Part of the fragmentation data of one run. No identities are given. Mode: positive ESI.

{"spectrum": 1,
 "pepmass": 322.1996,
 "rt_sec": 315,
 "Mz": [322.198,305.162,262.121,261.707,239.870,229.008,213.136,180.068,175.126,172.968,170.062,130.090,116.075,112.090,107.899,98.877,70.068,60.055],
 "ab": [38,38,19,19,19,19,38,19,100,19,19,19,19,38,19,19,76,19]}

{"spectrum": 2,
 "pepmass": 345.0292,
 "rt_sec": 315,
 "Mz": [302.118,301.125,274.137,220.038,218.151,216.957,216.812,197.173,194.241,175.973,171.115,164.188,160.902,147.081,130.936,105.886,79.959,70.068],
 "ab": [33,33,33,29,29,29,29,33,33,33,33,33,33,33,33,33,67,100]}

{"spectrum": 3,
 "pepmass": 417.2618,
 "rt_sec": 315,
 "Mz": [417.262,399.243,387.259,382.220,271.185,243.141,225.131,197.135,175.124,158.100,157.115,156.125,116.072,115.090,112.095,101.062,86.097,70.070],
 "ab": [100,10,5,4,20,4,13,3,34,6,3,4,5,3,3,3,43,4]}

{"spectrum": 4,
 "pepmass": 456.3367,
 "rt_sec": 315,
 "Mz": [456.334,417.262,357.270,271.187,244.173,226.161,185.173,184.089,176.886,175.128,131.131,129.104,104.111,86.099,84.082,82.053,70.064,62.967],
 "ab": [27,65,17,13,100,13,9,9,9,13,4,9,9,9,17,4,9,4]}

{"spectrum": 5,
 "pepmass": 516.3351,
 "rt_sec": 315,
 "Mz": [516.335,456.343,387.273,357.260,315.256,292.871,284.288,244.173,236.231,226.174,194.000,185.135,178.880,176.879,174.032,150.836,71.046,53.032],
 "ab": [100,21,10,10,10,21,10,31,10,21,10,10,10,21,10,10,10,10]}

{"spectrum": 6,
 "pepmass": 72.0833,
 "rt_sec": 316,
 "Mz": [72.083,63.841,59.215,58.845,57.060,56.333,56.052,55.056,49.967,49.772,47.954,46.905,45.073,44.392,44.050,43.043,42.037,40.942],
 "ab": [17,8,8,8,42,8,33,25,7,8,7,7,7,8,8,7,100,7]}

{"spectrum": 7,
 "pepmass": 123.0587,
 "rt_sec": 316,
 "Mz": [123.058,96.048,87.876,82.054,80.987,80.052,78.036,77.041,54.036,53.039,52.010,51.023,44.019,43.021,42.035,41.907,41.027,40.019],
 "ab": [5,5,2,9,4,34,14,9,2,14,2,2,2,2,100,2,14,2]}

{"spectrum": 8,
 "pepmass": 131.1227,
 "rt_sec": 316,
 "Mz": [114.093,72.083,60.045,55.055,43.019],
 "ab": [3,100,6,8,15]}

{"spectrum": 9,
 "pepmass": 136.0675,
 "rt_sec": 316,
 "Mz": [136.064,119.038,114.094,109.012,107.061,94.041,92.026,91.056,82.043,72.083,67.897,67.033,65.043,60.045,55.030,53.894,44.048,42.989],
 "ab": [45,100,5,7,5,7,25,16,5,79,2,7,5,2,5,2,2,2]}

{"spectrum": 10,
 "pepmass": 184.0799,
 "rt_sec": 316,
 "Mz": [149.039,138.089,125.002,124.028,121.044,119.044,111.007,101.009,98.984,86.099,84.996,82.999,79.031,71.074,60.082,56.052,45.031,44.046],
 "ab": [100,15,38,15,38,15,30,30,38,80,15,38,8,30,15,8,8,8]}

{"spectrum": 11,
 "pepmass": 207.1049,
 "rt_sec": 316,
 "Mz": [130.059,120.069,106.057,102.057,98.984,98.061,86.099,85.029,84.046,82.996,81.045,74.062,72.045,60.046,57.034,56.050,43.021,42.035],
 "ab": [7,18,4,11,4,4,7,4,11,7,4,100,4,92,7,37,4,14]}

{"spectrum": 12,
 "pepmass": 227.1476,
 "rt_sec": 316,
 "Mz": [112.038,111.084,110.077,102.062,97.067,96.045,95.066,85.000,84.083,82.043,77.024,74.062,70.067,68.054,60.047,55.055,52.924,43.007],
 "ab": [6,6,6,6,6,6,17,6,100,6,6,11,11,6,17,6,6,6]}

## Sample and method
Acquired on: ABI Sciex 6600 TripleTOF
Sample: run type: pooled QC; treatment: quality control; chromatography: Reversed phase; ACQUITY UPLC BEH Amide (100 x 2.1mm,1.7um); sample source: MCF-7 cell; material: Breast cancer cells
Data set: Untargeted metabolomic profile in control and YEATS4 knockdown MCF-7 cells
